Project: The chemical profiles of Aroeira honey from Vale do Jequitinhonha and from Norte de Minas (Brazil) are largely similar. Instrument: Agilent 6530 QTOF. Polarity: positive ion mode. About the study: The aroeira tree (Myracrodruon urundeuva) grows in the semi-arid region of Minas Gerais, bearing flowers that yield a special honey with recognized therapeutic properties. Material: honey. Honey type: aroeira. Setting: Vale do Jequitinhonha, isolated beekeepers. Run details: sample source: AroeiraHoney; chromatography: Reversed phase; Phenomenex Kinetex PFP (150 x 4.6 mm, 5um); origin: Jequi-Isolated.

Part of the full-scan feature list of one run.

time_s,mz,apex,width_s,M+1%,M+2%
705,118.911,2.4e3,24,-,-
705,334.149,2.1e3,6,-,-
705,128.946,2.0e3,20,-,-
705,279.152,1.6e3,4,-,-
705,137.055,1.4e3,6,-,-
705,477.817,1.3e3,35,-,-
705,188.065,1.3e3,4,-,-
705,307.140,1.2e3,7,-,-
705,116.924,1.2e3,16,-,-
705,205.088,1.2e3,3,-,-
705,217.090,3.5e3,3,-,-
705,331.166,2.2e3,7,-,-
705,356.133,1.2e3,4,-,-
706,342.119,2.2e3,5,-,-
706,297.234,2.0e3,33,-,-
706,448.176,1.3e3,8,-,-
706,255.111,1.3e3,7,-,-
706,239.118,1.3e3,10,-,-
706,329.166,2.8e3,27,-,-
706,396.126,1.3e3,3,-,-
706,298.136,1.2e3,4,-,-
706,341.150,1.2e3,6,-,-
707,344.143,5.2e3,5,-,-
707,348.119,2.0e3,3,-,-
707,142.059,1.8e3,3,-,-
707,291.108,1.3e3,4,-,-
707,133.044,1.2e3,7,-,-
707,261.038,1.2e3,17,-,-
707,277.090,1.1e3,6,-,-
707,505.202,1.1e3,5,-,-
707,144.039,1.1e3,6,-,-
707,393.110,4.8e3,5,-,-
707,211.078,2.8e3,4,-,-
707,307.104,1.8e3,5,-,-
707,108.050,1.8e3,5,-,-
707,371.096,1.6e3,3,-,-
707,142.116,1.3e3,9,-,-
707,386.107,1.2e3,5,-,-
707,204.004,1.1e3,3,-,-
707,313.172,1.1e3,3,-,-
707,395.112,1.1e3,5,-,-
708,232.022,4.8e3,4,-,-
708,107.043,4.7e3,5,-,-
708,379.101,4.7e3,4,29,-
708,469.148,4.3e3,5,-,-
708,363.117,3.7e3,4,-,-
708,365.025,3.1e3,4,-,-
708,211.058,2.9e3,6,-,-
708,384.072,2.5e3,4,-,-
708,402.081,2.4e3,4,-,-
708,248.954,2.1e3,4,-,-
708,349.101,1.8e3,3,-,-
708,364.121,1.7e3,4,-,-
708,453.168,1.7e3,5,-,-
708,310.124,1.6e3,4,-,-
708,347.037,1.5e3,4,-,-
708,251.119,1.5e3,10,-,-
708,209.007,1.4e3,4,-,-
708,427.135,1.4e3,7,-,-
708,255.050,1.4e3,4,-,-
708,353.053,1.3e3,3,-,-
708,415.157,1.2e3,8,-,-
708,355.077,1.1e3,4,-,-
708,359.014,4.8e3,3,-,-
708,217.045,4.2e3,5,-,-
708,249.035,3.4e3,5,-,-
708,368.092,3.3e3,4,-,-
708,233.065,2.8e3,6,-,-
708,479.114,2.7e3,3,50,39
708,371.060,2.6e3,4,-,-
708,218.042,2.5e3,4,-,-
708,194.988,2.4e3,4,-,-
708,281.036,1.6e3,10,-,-
708,123.038,1.5e3,6,-,-
708,147.977,1.5e3,4,-,-
708,358.009,1.5e3,3,-,-
708,362.092,1.4e3,4,-,-
708,361.214,1.4e3,10,-,-
708,123.075,1.4e3,6,-,-
708,376.198,1.4e3,4,-,-
708,354.169,1.3e3,6,-,-
708,292.192,1.3e3,7,-,-
708,621.195,1.3e3,3,-,-
708,272.994,1.2e3,3,-,-
708,458.144,1.1e3,3,-,-
709,288.972,4.0e3,3,-,-
709,262.231,3.7e3,4,-,-
709,194.967,3.4e3,5,-,-
709,237.103,3.1e3,7,-,-
709,427.096,2.5e3,7,-,-
709,221.025,2.5e3,4,-,-
709,289.149,2.5e3,6,-,-
709,331.103,2.4e3,9,-,-
709,105.038,2.2e3,6,-,-
709,255.113,1.8e3,9,-,-
709,401.083,1.8e3,3,-,-
709,223.015,1.4e3,3,-,-
709,207.096,1.4e3,6,-,-
709,253.066,1.2e3,5,-,-
709,289.095,4.6e3,4,-,-
709,235.057,2.1e3,2,-,-
709,305.062,1.9e3,4,-,-
709,265.095,1.5e3,13,-,-
709,391.130,1.4e3,4,-,-
709,367.121,1.2e3,8,-,-
709,545.236,1.2e3,3,-,-
709,151.105,1.1e3,14,-,-
710,209.110,4.8e3,4,23,-
710,291.189,3.4e3,12,-,-
710,163.107,2.3e3,4,-,-
710,385.113,2.2e3,4,-,-
710,253.099,2.1e3,6,-,-
710,389.203,1.5e3,6,-,-
710,151.106,1.4e3,12,-,-
710,235.085,1.2e3,6,-,-
710,223.057,1.2e3,7,-,-
710,143.057,1.1e3,4,-,-
710,316.113,5.2e3,5,-,-
710,191.100,3.6e3,3,-,-
710,181.116,3.1e3,4,-,-
710,111.038,2.6e3,7,-,-
710,153.122,2.4e3,5,-,-
710,317.114,2.2e3,8,-,-
710,299.086,1.7e3,4,-,-
710,112.950,1.7e3,26,-,-
710,210.140,1.6e3,4,-,-
710,119.080,1.2e3,20,-,-
710,455.189,1.2e3,3,-,-
711,382.149,3.2e3,5,-,-
711,243.149,2.4e3,10,-,-
711,149.090,1.6e3,10,-,-
711,299.051,1.6e3,4,-,-
711,135.110,1.5e3,5,-,-
711,349.178,1.1e3,12,-,-
711,269.055,1.1e3,8,-,-
711,305.150,1.1e3,3,-,-
711,246.200,3.2e3,6,-,-
711,264.096,2.4e3,4,-,-
711,315.103,1.9e3,3,-,-
711,121.093,1.6e3,7,-,-
711,136.014,1.3e3,6,-,-
711,251.117,1.3e3,9,-,-
711,217.097,1.3e3,6,-,-
711,428.724,1.1e3,4,-,-
712,148.107,3.8e3,85,-,-
712,149.052,2.5e3,10,-,-
712,308.083,2.4e3,23,-,-
712,348.116,2.3e3,13,-,-
712,154.056,2.1e3,4,-,-
712,138.057,1.9e3,6,-,-
712,195.059,1.9e3,5,-,-
712,303.137,1.6e3,3,-,-
712,169.080,1.4e3,3,-,-
712,198.121,1.3e3,11,-,-
712,263.117,1.3e3,11,-,-
712,275.111,4.6e3,4,-,-
712,353.145,2.9e3,6,-,-
712,297.022,1.8e3,4,-,-
712,279.152,1.7e3,6,-,-
712,151.069,1.6e3,13,-,-
712,454.196,1.4e3,4,-,-
713,100.951,1.9e3,37,-,-
713,111.085,1.6e3,10,-,-
713,581.273,2.6e3,4,-,-
713,428.225,2.5e3,5,-,-
713,235.081,2.2e3,7,-,-
713,118.913,2.1e3,4,-,-
713,331.100,1.5e3,5,-,-
713,383.160,1.4e3,7,-,-
713,185.111,1.4e3,11,-,-
713,175.110,1.3e3,5,-,-
714,213.142,3.6e3,7,-,-
714,296.083,1.3e3,4,-,-
714,368.062,1.1e3,12,-,-
714,405.101,2.5e3,4,-,-
714,268.059,2.4e3,24,-,-
714,228.096,2.2e3,5,-,-
714,348.080,2.0e3,23,-,-
714,304.126,1.6e3,5,-,-
714,227.077,1.4e3,3,-,-
715,253.135,4.0e3,7,-,-
715,279.058,1.9e3,8,-,-
715,356.133,1.5e3,3,-,-
715,223.087,1.4e3,8,-,-
715,421.070,1.2e3,4,-,-
715,307.110,1.1e3,8,-,-
715,445.792,2.6e3,92,-,-
715,289.089,1.4e3,6,-,-
715,337.111,1.3e3,5,-,-
715,239.085,1.3e3,5,-,-
715,441.796,1.2e3,13,-,-
716,455.174,3.2e3,4,41,33
716,293.124,2.8e3,7,-,-
716,441.167,2.5e3,5,-,-
716,201.117,1.9e3,30,-,-
716,348.120,1.8e3,4,-,-
716,186.142,1.3e3,32,-,-
716,331.107,1.9e3,2,-,-
716,337.152,1.5e3,6,-,-
716,477.820,1.1e3,8,-,-
717,121.050,5.4e3,4,-,-
717,405.239,3.2e3,10,27,-
717,110.003,3.2e3,27,-,-
717,249.104,3.2e3,5,-,-
717,129.097,2.0e3,76,-,-
717,233.104,1.9e3,5,-,-
717,362.169,1.3e3,6,-,-
717,107.044,1.3e3,6,-,-
717,105.028,1.2e3,7,-,-
717,158.148,3.9e3,14,-,-
717,396.175,3.9e3,4,35,-
717,376.191,2.3e3,5,-,-
717,118.911,2.2e3,15,-,-
717,265.138,2.0e3,4,-,-
717,373.074,1.4e3,4,-,-
718,341.150,1.7e3,5,-,-
718,150.119,1.3e3,7,-,-
718,281.168,1.1e3,6,-,-
718,121.058,4.1e3,6,-,-
718,159.077,2.0e3,11,-,-
718,265.135,2.0e3,7,-,-
718,150.085,1.7e3,5,-,-
718,339.129,1.2e3,8,-,-
718,427.141,1.2e3,5,-,-
718,103.049,1.2e3,6,-,-
718,141.951,1.2e3,12,-,-
718,371.096,1.1e3,4,-,-
718,381.076,1.1e3,6,-,-
719,130.059,3.2e3,6,-,-
719,105.064,2.8e3,4,-,-
719,382.167,2.0e3,5,-,-
719,455.178,1.9e3,3,-,-
719,158.053,1.5e3,6,-,-
719,123.110,1.4e3,7,-,-
719,363.164,1.3e3,6,-,-
719,209.040,1.3e3,3,-,-
719,176.980,2.9e3,5,-,-
719,120.075,2.3e3,8,-,-
719,217.098,1.4e3,6,-,-
719,397.135,1.3e3,4,-,-
719,399.153,1.2e3,10,-,-
719,216.118,1.2e3,2,-,-
719,245.068,1.1e3,3,-,-
720,367.060,4.8e3,43,-,-
720,450.240,2.5e3,4,51,-
720,149.053,2.1e3,6,-,-
720,449.785,1.9e3,32,-,-
720,251.156,1.6e3,4,-,-
720,261.126,1.5e3,7,-,-
720,161.053,1.5e3,7,-,-
720,111.084,1.5e3,4,-,-
720,143.057,1.4e3,6,-,-
720,393.147,1.2e3,6,-,-
720,475.243,1.2e3,4,-,-
720,313.122,2.9e3,6,29,-
720,200.101,1.7e3,6,-,-
720,244.937,1.3e3,6,-,-
721,353.237,2.6e3,4,-,-
721,313.117,2.5e3,6,33,-
721,299.111,2.4e3,6,-,-
721,367.163,2.3e3,4,-,-
721,428.156,1.9e3,4,-,-
721,352.092,1.9e3,18,-,-
721,297.108,1.5e3,3,-,-
721,363.103,1.4e3,8,-,-
721,268.086,1.2e3,5,-,-
721,417.197,1.1e3,11,-,-
721,121.045,5.0e3,8,-,-
721,133.921,1.5e3,39,-,-
721,186.144,1.3e3,6,-,-
721,245.101,1.3e3,6,-,-
721,943.991,1.2e3,28,-,-
722,355.124,3.7e3,3,-,-
722,379.196,2.0e3,2,-,-
723,135.044,5.4e3,6,-,-
724,131.930,2.6e3,5,-,-
724,184.985,2.0e3,6,-,-
724,185.042,1.9e3,3,-,-
724,244.092,1.6e3,2,-,-
724,130.121,1.5e3,5,-,-
724,135.081,1.4e3,3,-,-
724,112.956,1.3e3,2,-,-
725,355.129,4.9e3,5,29,-
725,160.075,3.3e3,5,-,-
725,171.101,2.8e3,6,-,-
725,158.153,2.2e3,5,-,-
725,127.037,2.1e3,7,-,-
725,238.141,1.2e3,5,-,-
725,153.089,1.2e3,9,-,-
725,377.111,2.9e3,5,-,-
725,347.083,2.8e3,6,-,-
725,148.111,1.3e3,5,-,-
726,391.285,3.0e3,5,-,-
726,115.959,2.2e3,3,-,-
726,182.962,2.2e3,4,-,-
726,307.190,2.0e3,4,-,-
726,122.965,1.4e3,3,-,-
726,216.160,1.3e3,4,-,-
726,159.084,1.3e3,5,-,-
726,106.065,2.9e3,4,-,-
726,125.096,1.5e3,4,-,-
726,345.153,1.1e3,5,-,-
727,121.051,4.1e3,5,-,-
727,413.266,3.4e3,3,28,-
727,130.159,3.1e3,6,-,-
727,151.036,3.0e3,5,-,-
727,111.010,2.4e3,5,-,-
727,223.094,1.9e3,8,-,-
727,367.065,1.5e3,6,-,-
727,198.147,1.5e3,8,-,-
727,297.241,1.5e3,4,-,-
727,102.128,1.4e3,5,-,-
727,136.932,1.4e3,4,-,-
727,213.185,1.2e3,2,-,-
727,325.105,1.2e3,5,-,-
727,158.002,1.2e3,5,-,-
727,241.141,1.1e3,5,-,-
727,371.315,1.1e3,4,-,-
727,109.101,1.1e3,3,-,-
727,347.120,4.6e3,5,-,-
727,375.199,2.3e3,5,-,-
727,329.171,2.2e3,3,-,-
727,371.167,2.2e3,5,-,-
727,396.180,1.9e3,4,-,-
727,315.156,1.8e3,5,-,-
727,335.138,1.7e3,5,-,-
727,381.143,1.3e3,5,-,-
727,428.165,1.1e3,5,-,-
728,113.963,2.7e3,7,-,-
